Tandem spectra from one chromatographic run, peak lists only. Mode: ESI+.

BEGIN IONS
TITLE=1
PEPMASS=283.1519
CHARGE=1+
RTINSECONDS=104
56.9984 5
57.0264 6
59.9990 6
70.0655 9
78.0775 6
88.0209 6
89.0599 14
94.0314 6
111.0442 7
146.0753 7
164.1113 7
164.9207 14
164.9304 15
221.0797 6
239.1486 9
243.1041 6
265.1176 8
279.2663 6
280.8141 7
283.1519 100
END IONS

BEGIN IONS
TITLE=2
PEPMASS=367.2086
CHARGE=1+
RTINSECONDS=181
55.0547 7
70.0654 10
81.0335 6
81.0700 6
86.0965 11
95.0491 8
95.0855 7
99.0440 10
99.0805 6
101.0597 7
108.0808 7
109.0651 7
116.0710 6
123.0803 6
125.0964 8
126.0914 8
139.0757 6
144.1021 13
149.0962 7
180.1020 11
309.1679 6
367.2090 100
END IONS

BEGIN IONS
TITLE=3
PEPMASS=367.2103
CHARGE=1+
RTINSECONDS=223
69.0703 4
81.0701 6
83.0493 6
93.0701 7
95.0492 6
95.0856 10
99.0441 6
101.0598 9
107.0857 7
109.0650 6
109.1013 4
121.1013 6
123.0807 5
133.1018 6
135.0808 6
137.0964 7
165.0912 4
180.1023 8
331.1899 7
349.1995 11
350.2332 4
367.2094 100
END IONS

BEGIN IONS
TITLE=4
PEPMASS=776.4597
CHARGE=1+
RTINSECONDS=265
126.0915 4
180.1022 100
181.1055 9
303.1704 4
359.1978 16
484.2812 12
END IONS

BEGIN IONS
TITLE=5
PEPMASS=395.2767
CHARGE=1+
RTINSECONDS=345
51.0568 5
57.0704 13
58.9274 4
67.9704 5
71.0858 10
83.0858 5
85.1014 5
89.0598 11
91.8870 5
91.8895 7
95.0856 7
97.0651 5
115.9207 5
119.0858 8
122.0108 5
282.9840 5
395.2771 100
END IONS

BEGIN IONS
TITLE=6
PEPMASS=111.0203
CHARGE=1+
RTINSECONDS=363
77.9990 15
87.0041 97
88.0043 100
89.0020 46
96.0094 7
97.0096 42
98.0073 18
END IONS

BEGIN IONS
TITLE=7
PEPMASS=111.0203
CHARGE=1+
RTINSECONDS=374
77.9990 11
87.0041 72
88.0043 100
89.0020 38
96.0094 4
97.0096 39
98.0073 16
END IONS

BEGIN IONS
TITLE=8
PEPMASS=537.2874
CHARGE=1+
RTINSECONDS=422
57.0703 6
57.9722 6
57.9860 5
200.2231 7
253.8963 8
435.2184 8
440.9337 8
442.9721 8
509.2889 12
537.2874 100
END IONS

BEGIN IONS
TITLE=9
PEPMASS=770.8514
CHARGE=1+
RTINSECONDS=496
90.9767 48
91.8884 11
158.9642 62
226.9517 100
227.9553 4
362.9268 9
END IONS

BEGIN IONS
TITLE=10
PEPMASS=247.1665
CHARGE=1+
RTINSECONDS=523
55.9350 6
64.9780 5
73.0917 4
84.9601 11
91.8888 4
118.8719 4
124.0873 100
125.0909 5
141.1140 5
152.9382 4
183.9243 5
184.9698 5
223.9193 5
223.9290 5
224.9275 50
225.9155 4
227.7845 5
235.1277 4
241.8454 4
END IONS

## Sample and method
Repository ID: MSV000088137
